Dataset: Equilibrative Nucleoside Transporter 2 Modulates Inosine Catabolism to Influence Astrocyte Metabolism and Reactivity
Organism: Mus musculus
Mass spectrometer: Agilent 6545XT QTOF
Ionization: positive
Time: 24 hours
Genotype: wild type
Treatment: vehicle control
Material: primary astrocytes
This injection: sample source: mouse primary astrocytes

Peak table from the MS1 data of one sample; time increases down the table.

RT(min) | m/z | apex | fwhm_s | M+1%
3.33 | 952.631 | 4.4e2 | 2 | -
3.33 | 194.905 | 4.3e2 | 2 | -
3.33 | 388.859 | 3.9e2 | 4 | -
3.33 | 966.672 | 2.9e2 | 2 | -
3.34 | 1100.594 | 1.1e3 | 4 | 32
3.34 | 670.753 | 9.4e2 | 3 | -
3.34 | 785.701 | 6.4e2 | 3 | 81
3.34 | 932.666 | 6.1e2 | 3 | 84
3.34 | 883.676 | 5.1e2 | 3 | 78
3.34 | 835.687 | 4.4e2 | 2 | -
3.34 | 1198.571 | 4.3e2 | 3 | -
3.34 | 814.722 | 4.2e2 | 3 | -
3.34 | 784.700 | 3.8e2 | 2 | -
3.34 | 610.849 | 3.3e2 | 2 | -
3.35 | 964.680 | 1.0e3 | 6 | -
3.35 | 1098.597 | 7.0e2 | 4 | 52
3.35 | 912.698 | 5.7e2 | 5 | 81
3.35 | 982.652 | 3.9e2 | 4 | -
3.35 | 882.677 | 3.3e2 | 2 | -
3.35 | 1079.632 | 2.6e2 | 2 | -
3.36 | 866.707 | 5.6e2 | 5 | -
3.36 | 834.689 | 4.9e2 | 3 | -
3.36 | 1010.674 | 4.1e2 | 5 | 78
3.36 | 981.653 | 3.8e2 | 3 | -
3.36 | 815.722 | 3.6e2 | 3 | -
3.37 | 1156.642 | 1.5e3 | 7 | 37
3.37 | 865.709 | 4.3e2 | 4 | -
3.37 | 1258.611 | 3.1e2 | 4 | -
3.38 | 1256.613 | 6.3e2 | 9 | -
3.38 | 1254.617 | 4.7e2 | 10 | -
3.38 | 911.700 | 3.6e2 | 4 | -
3.38 | 826.773 | 1.1e3 | 20 | -
3.38 | 924.749 | 1.0e3 | 21 | -
3.38 | 433.872 | 2.7e2 | 6 | -
3.39 | 728.797 | 1.1e3 | 15 | -
3.39 | 921.754 | 8.7e2 | 21 | -
3.39 | 140.937 | 4.5e2 | 15 | -
3.39 | 632.818 | 3.8e2 | 10 | -
3.39 | 1088.685 | 2.8e2 | 3 | -
3.40 | 238.913 | 8.5e2 | 17 | -
3.40 | 434.866 | 5.2e2 | 20 | -
3.40 | 1452.566 | 3.1e2 | 7 | -
3.42 | 1116.705 | 1.3e3 | 21 | -
3.42 | 1187.657 | 3.6e2 | 3 | -
3.43 | 1120.702 | 5.4e2 | 21 | -
3.43 | 631.823 | 3.3e2 | 14 | -
3.43 | 1137.672 | 3.0e2 | 5 | -
3.43 | 1168.690 | 2.6e2 | 3 | -
3.43 | 1186.660 | 2.7e2 | 5 | -
3.45 | 1022.725 | 7.5e2 | 21 | -
3.45 | 1218.677 | 3.3e2 | 18 | -
3.46 | 1118.704 | 1.4e3 | 21 | -
3.47 | 431.873 | 6.9e2 | 23 | -
3.47 | 1117.705 | 5.8e2 | 21 | -
3.47 | 1215.681 | 4.1e2 | 19 | -
3.48 | 1216.680 | 8.0e2 | 21 | 47
3.48 | 1019.730 | 6.4e2 | 22 | -
3.50 | 1214.681 | 6.9e2 | 21 | -
3.50 | 1167.691 | 4.1e2 | 18 | -
3.52 | 1119.705 | 4.3e2 | 19 | -
3.53 | 1412.633 | 3.5e2 | 17 | -
3.53 | 1068.715 | 2.7e2 | 4 | -
3.59 | 1314.656 | 2.9e2 | 15 | -
3.64 | 1166.692 | 3.8e2 | 17 | -
3.66 | 1168.689 | 2.6e2 | 5 | -
3.74 | 614.846 | 3.7e2 | 2 | -
3.75 | 904.779 | 1.1e3 | 4 | -
3.75 | 710.824 | 8.6e2 | 4 | -
3.75 | 906.777 | 7.1e2 | 4 | -
3.75 | 1102.729 | 4.4e2 | 3 | -
3.75 | 1200.705 | 4.3e2 | 3 | -
3.75 | 1100.730 | 4.0e2 | 3 | -
3.76 | 808.800 | 9.4e2 | 4 | -
3.76 | 1002.755 | 7.9e2 | 4 | -
3.76 | 1004.753 | 6.1e2 | 4 | -
3.77 | 416.894 | 9.3e2 | 4 | -
3.77 | 890.802 | 3.7e2 | 2 | -
3.78 | 888.804 | 8.8e2 | 2 | -
3.78 | 792.826 | 8.1e2 | 2 | -
3.78 | 220.941 | 1.5e3 | 2 | -
3.78 | 498.897 | 1.3e3 | 2 | -
3.79 | 302.944 | 1.4e3 | 2 | -
3.80 | 1038.969 | 9.1e2 | 2 | -
3.80 | 1120.972 | 7.4e2 | 4 | -
3.81 | 1022.995 | 1.3e3 | 4 | -
3.82 | 892.005 | 2.9e2 | 2 | -
3.83 | 974.006 | 5.3e2 | 2 | -
3.83 | 933.005 | 4.4e2 | 2 | -
3.83 | 966.019 | 4.2e2 | 2 | -
3.83 | 981.994 | 3.6e2 | 2 | -
3.83 | 1015.009 | 3.3e2 | 2 | -
3.83 | 1089.025 | 1.4e3 | 3 | -
3.83 | 1171.027 | 8.5e2 | 3 | -
3.83 | 1253.027 | 3.4e2 | 2 | -
3.84 | 1187.001 | 6.8e2 | 3 | -
3.85 | 784.974 | 1.4e3 | 3 | -
3.85 | 948.979 | 1.0e3 | 4 | -
3.85 | 1104.997 | 9.0e2 | 4 | 43
3.85 | 866.977 | 8.7e2 | 2 | -
3.85 | 1030.982 | 5.3e2 | 3 | -
3.85 | 1112.983 | 3.7e2 | 3 | -
3.85 | 1023.998 | 3.6e2 | 3 | -
3.86 | 620.969 | 1.4e3 | 2 | -
3.86 | 882.952 | 1.2e3 | 2 | -
3.86 | 964.954 | 1.0e3 | 2 | -
3.86 | 890.937 | 9.7e2 | 2 | -
3.86 | 972.940 | 8.8e2 | 2 | -
3.86 | 374.962 | 5.9e2 | 2 | -
3.87 | 734.919 | 1.4e3 | 2 | -
3.87 | 808.935 | 1.4e3 | 4 | -
3.87 | 816.923 | 1.3e3 | 2 | -
3.87 | 898.926 | 9.4e2 | 2 | -
3.87 | 824.909 | 8.5e2 | 2 | -
3.87 | 914.898 | 8.4e2 | 2 | -
3.87 | 832.896 | 8.2e2 | 2 | -
3.87 | 906.912 | 7.5e2 | 2 | -
3.87 | 204.967 | 5.9e2 | 3 | -
3.87 | 922.885 | 5.3e2 | 2 | -
3.88 | 488.912 | 1.5e3 | 3 | -
3.88 | 652.918 | 1.3e3 | 3 | -
3.88 | 750.892 | 1.1e3 | 2 | -
3.88 | 742.906 | 9.4e2 | 3 | -
3.88 | 668.891 | 8.6e2 | 3 | -
3.88 | 660.904 | 8.3e2 | 3 | -
3.88 | 758.880 | 8.2e2 | 3 | -
3.88 | 390.936 | 7.8e2 | 3 | -
3.88 | 930.872 | 4.8e2 | 2 | -
3.88 | 564.925 | 3.6e2 | 3 | -
3.88 | 234.917 | 1.5e3 | 4 | -
3.88 | 496.899 | 1.2e3 | 3 | -
3.88 | 586.888 | 1.1e3 | 3 | -
3.88 | 578.902 | 9.8e2 | 3 | -
3.88 | 676.877 | 7.6e2 | 3 | -
3.88 | 684.864 | 6.7e2 | 3 | -
3.88 | 406.909 | 6.3e2 | 4 | -
3.88 | 610.850 | 6.1e2 | 3 | -
3.88 | 766.867 | 5.8e2 | 2 | -
3.88 | 856.857 | 5.8e2 | 2 | -
3.88 | 774.854 | 5.7e2 | 2 | -
3.88 | 242.960 | 4.5e2 | 2 | -
3.88 | 84.964 | 4.1e2 | 5 | -
3.88 | 528.904 | 4.0e2 | 3 | -
3.88 | 512.930 | 3.7e2 | 2 | -
3.88 | 782.841 | 3.6e2 | 2 | -
3.88 | 872.831 | 3.5e2 | 2 | -
3.89 | 398.922 | 1.0e3 | 4 | -
3.89 | 594.875 | 7.3e2 | 3 | -
3.89 | 602.862 | 6.7e2 | 3 | -
3.89 | 414.896 | 6.6e2 | 3 | -
3.89 | 430.927 | 5.8e2 | 2 | -
3.89 | 692.852 | 5.7e2 | 3 | -
3.89 | 626.822 | 5.0e2 | 2 | -
3.89 | 258.934 | 4.5e2 | 3 | -
3.89 | 482.923 | 3.5e2 | 2 | -
3.90 | 332.894 | 1.2e3 | 4 | -
3.90 | 146.926 | 1.0e3 | 6 | -
3.90 | 504.885 | 8.6e2 | 4 | -
3.90 | 512.872 | 8.5e2 | 3 | -
3.90 | 528.846 | 7.6e2 | 3 | -
3.90 | 430.870 | 6.6e2 | 4 | -
3.90 | 446.901 | 6.1e2 | 3 | -
3.90 | 266.921 | 5.7e2 | 4 | -
3.90 | 326.905 | 5.5e2 | 4 | -
3.90 | 544.820 | 5.2e2 | 3 | -
3.90 | 708.825 | 5.0e2 | 2 | -
3.90 | 544.877 | 4.9e2 | 3 | -
3.90 | 364.898 | 4.7e2 | 2 | -
3.90 | 520.861 | 4.4e2 | 3 | -
3.90 | 724.800 | 3.4e2 | 2 | -
3.91 | 340.880 | 1.3e3 | 5 | -
3.91 | 348.867 | 1.1e3 | 5 | -
3.91 | 462.875 | 5.8e2 | 3 | -
3.91 | 282.896 | 5.6e2 | 5 | -
3.91 | 422.883 | 3.8e2 | 3 | -
3.91 | 642.797 | 3.0e2 | 2 | -
3.91 | 536.834 | 2.9e2 | 3 | -
3.92 | 446.844 | 6.5e2 | 4 | -
3.92 | 388.860 | 3.4e2 | 3 | -
3.92 | 478.848 | 3.2e2 | 3 | -
3.92 | 342.879 | 3.1e2 | 3 | -
3.93 | 296.065 | 1.3e3 | 3 | -
3.93 | 96.928 | 8.3e2 | 7 | -
3.93 | 422.104 | 7.8e2 | 3 | -
3.93 | 462.817 | 5.0e2 | 5 | -
3.93 | 375.098 | 3.9e2 | 2 | -
3.93 | 486.837 | 3.6e2 | 2 | -
3.93 | 356.855 | 3.3e2 | 4 | -
3.93 | 560.794 | 2.9e2 | 2 | -
3.93 | 222.987 | 1.3e3 | 2 | -
3.93 | 364.841 | 1.0e3 | 6 | -
3.93 | 380.815 | 6.9e2 | 7 | -
3.93 | 250.891 | 4.9e2 | 8 | -
3.93 | 404.833 | 4.6e2 | 6 | -
3.93 | 298.870 | 4.2e2 | 4 | -
3.93 | 486.778 | 3.9e2 | 4 | -
3.93 | 502.810 | 3.2e2 | 3 | -
3.93 | 366.840 | 2.9e2 | 2 | -
3.94 | 207.014 | 1.2e3 | 3 | -
3.94 | 306.857 | 7.2e2 | 8 | -
3.94 | 290.883 | 3.8e2 | 3 | -
3.95 | 191.040 | 6.9e2 | 3 | -
3.96 | 372.829 | 3.4e2 | 5 | -
3.96 | 444.768 | 3.3e2 | 8 | -
3.97 | 420.808 | 3.9e2 | 4 | -
3.98 | 282.838 | 1.1e3 | 14 | -
3.98 | 388.802 | 5.6e2 | 9 | -
3.98 | 322.830 | 9.0e2 | 11 | -
3.98 | 404.776 | 7.3e2 | 12 | -
3.98 | 460.742 | 3.8e2 | 10 | -
3.99 | 266.865 | 8.7e2 | 11 | -
4.01 | 542.688 | 3.2e2 | 7 | -
4.02 | 244.969 | 4.0e2 | 6 | -
4.03 | 130.050 | 1.4e3 | 6 | -
4.03 | 338.805 | 9.1e2 | 14 | -
4.03 | 56.049 | 3.2e2 | 4 | -
4.05 | 385.128 | 7.5e2 | 3 | -
4.05 | 86.060 | 6.9e2 | 4 | -
4.06 | 298.812 | 9.7e2 | 32 | -
4.06 | 422.748 | 3.5e2 | 6 | -
4.07 | 420.750 | 7.2e2 | 15 | -
4.07 | 300.811 | 3.0e2 | 5 | -
4.07 | 70.065 | 2.9e2 | 3 | -
4.08 | 161.137 | 7.8e2 | 7 | -
4.08 | 476.715 | 3.0e2 | 7 | -
4.08 | 165.053 | 2.8e2 | 3 | -
4.08 | 286.212 | 4.1e2 | 9 | -
4.09 | 101.060 | 8.9e2 | 7 | -
4.11 | 282.096 | 6.6e2 | 6 | -
4.13 | 322.061 | 1.1e3 | 6 | -
4.13 | 252.904 | 6.8e2 | 6 | -
4.13 | 363.085 | 5.0e2 | 5 | -
4.13 | 230.922 | 1.5e3 | 6 | -
4.13 | 794.293 | 5.5e2 | 2 | -
4.13 | 240.099 | 5.1e2 | 5 | -
4.14 | 810.269 | 1.5e3 | 3 | -
4.14 | 214.948 | 1.1e3 | 6 | -
4.14 | 361.086 | 8.1e2 | 6 | -
4.14 | 523.197 | 6.9e2 | 4 | -
4.14 | 283.109 | 6.7e2 | 6 | -
4.14 | 399.042 | 6.7e2 | 5 | -
4.14 | 71.073 | 4.3e2 | 5 | -
4.14 | 268.877 | 3.2e2 | 4 | -
4.14 | 403.133 | 3.0e2 | 3 | -
4.15 | 404.129 | 1.5e3 | 6 | -
4.15 | 199.035 | 8.1e2 | 5 | -
4.15 | 80.974 | 5.4e2 | 5 | -
4.15 | 370.244 | 4.1e2 | 6 | -
4.15 | 306.088 | 3.5e2 | 4 | -
4.15 | 321.065 | 2.7e2 | 2 | -
4.16 | 386.120 | 4.3e2 | 5 | -
4.17 | 384.064 | 7.4e2 | 6 | -
4.17 | 336.087 | 4.5e2 | 3 | -
4.17 | 441.090 | 3.1e2 | 3 | -
4.18 | 426.111 | 3.9e2 | 5 | -
4.18 | 255.218 | 3.5e2 | 17 | -
4.18 | 448.073 | 3.5e2 | 2 | -
4.18 | 270.236 | 4.8e2 | 17 | -
4.19 | 200.911 | 4.7e2 | 2 | -
4.19 | 102.091 | 4.6e2 | 5 | -
4.19 | 165.054 | 3.0e2 | 4 | -
4.19 | 184.937 | 2.5e2 | 3 | -
4.20 | 228.926 | 5.8e2 | 3 | -
4.20 | 244.901 | 5.3e2 | 3 | -
4.20 | 330.231 | 4.1e2 | 14 | -
4.20 | 56.049 | 2.9e2 | 8 | -
4.21 | 276.190 | 9.9e2 | 3 | -
4.22 | 169.133 | 1.0e3 | 17 | -
4.22 | 370.215 | 7.0e2 | 9 | -
4.22 | 124.087 | 6.9e2 | 26 | -
4.22 | 100.075 | 6.3e2 | 8 | -
4.23 | 172.181 | 1.0e3 | 68 | -
4.23 | 261.053 | 5.7e2 | 3 | -
4.24 | 199.199 | 2.9e2 | 5 | -
4.25 | 560.089 | 8.4e2 | 4 | -
4.25 | 195.002 | 6.2e2 | 6 | -
4.25 | 295.249 | 3.0e2 | 7 | -
4.27 | 276.000 | 5.0e2 | 5 | -
4.27 | 238.043 | 3.5e2 | 4 | -
4.27 | 375.097 | 3.4e2 | 4 | -
4.28 | 291.974 | 6.1e2 | 6 | -
4.28 | 95.060 | 4.9e2 | 17 | -
4.28 | 556.217 | 3.4e2 | 3 | -
4.29 | 90.110 | 3.2e2 | 6 | -
4.29 | 123.080 | 3.2e2 | 6 | -
4.30 | 422.748 | 3.5e2 | 7 | -
4.32 | 436.724 | 5.7e2 | 28 | -
4.32 | 314.786 | 4.9e2 | 27 | -
4.32 | 322.106 | 3.8e2 | 3 | -
4.32 | 204.225 | 3.7e2 | 32 | -
4.32 | 165.054 | 3.7e2 | 12 | -
4.32 | 121.064 | 3.2e2 | 12 | -
4.33 | 370.752 | 4.0e2 | 14 | -
4.33 | 356.776 | 3.0e2 | 7 | -
4.34 | 300.811 | 3.3e2 | 3 | -
4.35 | 405.208 | 9.9e2 | 5 | -
4.35 | 130.049 | 3.9e2 | 3 | -
4.35 | 476.716 | 3.1e2 | 10 | -
4.35 | 82.998 | 3.0e2 | 6 | -
4.36 | 588.188 | 4.4e2 | 3 | -
4.38 | 227.186 | 4.7e2 | 39 | -
4.38 | 438.722 | 3.2e2 | 9 | -
4.38 | 109.075 | 3.0e2 | 6 | -
4.39 | 354.778 | 8.0e2 | 29 | -
4.39 | 199.199 | 2.7e2 | 5 | -
4.40 | 186.196 | 4.1e2 | 67 | -
4.42 | 96.080 | 1.4e3 | 78 | -
4.42 | 381.078 | 1.2e3 | 5 | -
4.42 | 202.179 | 4.4e2 | 16 | -
4.42 | 365.104 | 3.9e2 | 3 | -
4.44 | 213.206 | 3.3e2 | 6 | -
4.46 | 125.071 | 3.3e2 | 5 | -
4.47 | 445.078 | 1.0e3 | 3 | -
4.47 | 260.069 | 5.2e2 | 2 | -
4.47 | 290.134 | 4.4e2 | 3 | -
4.47 | 330.231 | 3.4e2 | 5 | -
4.47 | 90.110 | 3.8e2 | 20 | -
4.47 | 82.998 | 3.6e2 | 6 | -
4.47 | 437.301 | 3.2e2 | 7 | -
4.48 | 481.021 | 1.2e3 | 3 | -
4.48 | 262.128 | 1.2e3 | 4 | -
4.48 | 518.976 | 6.6e2 | 3 | -
4.49 | 496.995 | 1.3e3 | 3 | -
4.49 | 292.041 | 7.5e2 | 3 | -
4.49 | 215.138 | 5.3e2 | 6 | -
4.49 | 358.051 | 4.7e2 | 2 | -
4.49 | 465.332 | 3.1e2 | 4 | -
4.49 | 429.238 | 2.9e2 | 6 | -
4.50 | 200.094 | 5.2e2 | 4 | -
4.50 | 534.950 | 5.1e2 | 4 | -
4.51 | 113.060 | 2.5e2 | 5 | -
4.52 | 241.129 | 9.0e2 | 5 | -
4.52 | 430.962 | 8.0e2 | 3 | -
4.52 | 207.997 | 6.2e2 | 3 | -
4.52 | 263.925 | 4.7e2 | 2 | -
4.52 | 57.034 | 3.6e2 | 2 | -
4.52 | 223.972 | 1.4e3 | 4 | -
4.52 | 229.979 | 7.4e2 | 4 | -
4.52 | 446.935 | 6.7e2 | 2 | -
4.52 | 468.917 | 6.6e2 | 3 | -
4.52 | 414.988 | 6.0e2 | 2 | -
4.52 | 296.116 | 5.5e2 | 5 | -
4.52 | 452.943 | 4.8e2 | 2 | -
4.52 | 91.054 | 2.6e2 | 2 | -
4.53 | 111.079 | 3.7e2 | 4 | -
4.54 | 81.070 | 3.8e2 | 9 | -
4.54 | 463.316 | 3.4e2 | 8 | -
4.55 | 129.102 | 7.7e2 | 8 | -
4.57 | 162.898 | 4.4e2 | 3 | -
4.57 | 354.778 | 4.1e2 | 2 | -
4.57 | 152.071 | 3.0e2 | 3 | -
4.57 | 298.812 | 5.3e2 | 4 | -
4.57 | 282.838 | 4.2e2 | 2 | -
4.57 | 167.107 | 3.0e2 | 6 | -
4.58 | 338.805 | 4.5e2 | 2 | -
4.61 | 121.064 | 2.8e2 | 3 | -
4.62 | 386.956 | 3.6e2 | 2 | -
4.62 | 193.981 | 3.2e2 | 2 | -
4.62 | 347.084 | 9.4e2 | 4 | -
4.62 | 209.956 | 9.1e2 | 4 | -
4.62 | 74.024 | 7.9e2 | 4 | -
4.62 | 402.929 | 7.2e2 | 3 | -
4.62 | 88.039 | 5.9e2 | 4 | -
4.62 | 440.886 | 5.8e2 | 3 | -
4.63 | 215.964 | 7.3e2 | 4 | -
4.63 | 418.905 | 4.8e2 | 2 | -
4.63 | 424.912 | 4.6e2 | 2 | -
4.63 | 249.910 | 4.3e2 | 3 | -
4.64 | 330.231 | 2.6e2 | 3 | -
4.65 | 95.060 | 5.1e2 | 18 | -
4.65 | 100.075 | 3.8e2 | 16 | -
4.67 | 303.024 | 4.1e2 | 3 | -
4.67 | 111.079 | 4.1e2 | 13 | -
4.68 | 198.086 | 5.8e2 | 5 | -
4.68 | 463.315 | 3.0e2 | 5 | -
4.68 | 199.199 | 2.8e2 | 10 | -
4.69 | 181.108 | 1.2e3 | 5 | -
4.69 | 210.086 | 9.2e2 | 5 | -
4.69 | 245.113 | 7.9e2 | 4 | -
4.70 | 113.060 | 3.0e2 | 2 | -
4.71 | 70.065 | 7.7e2 | 71 | -
4.71 | 162.076 | 6.3e2 | 3 | -
4.72 | 108.080 | 5.0e2 | 74 | -
4.72 | 135.044 | 2.6e2 | 6 | -
4.73 | 113.115 | 7.1e2 | 57 | -
4.76 | 156.101 | 1.1e3 | 5 | -
4.76 | 140.126 | 6.2e2 | 77 | -
4.76 | 437.302 | 2.7e2 | 14 | -
4.77 | 354.778 | 6.1e2 | 23 | -
4.77 | 178.873 | 1.2e3 | 24 | -
4.77 | 249.108 | 6.6e2 | 4 | -
4.77 | 130.050 | 4.1e2 | 4 | -
4.77 | 314.786 | 3.2e2 | 6 | -
4.78 | 120.065 | 7.9e2 | 3 | -
4.78 | 165.054 | 4.7e2 | 22 | -
4.78 | 200.094 | 3.6e2 | 3 | -
4.78 | 127.074 | 2.7e2 | 4 | -
4.79 | 113.060 | 3.4e2 | 3 | -
4.79 | 121.101 | 2.9e2 | 16 | -
4.80 | 282.838 | 6.5e2 | 24 | -
4.80 | 55.054 | 6.2e2 | 85 | -
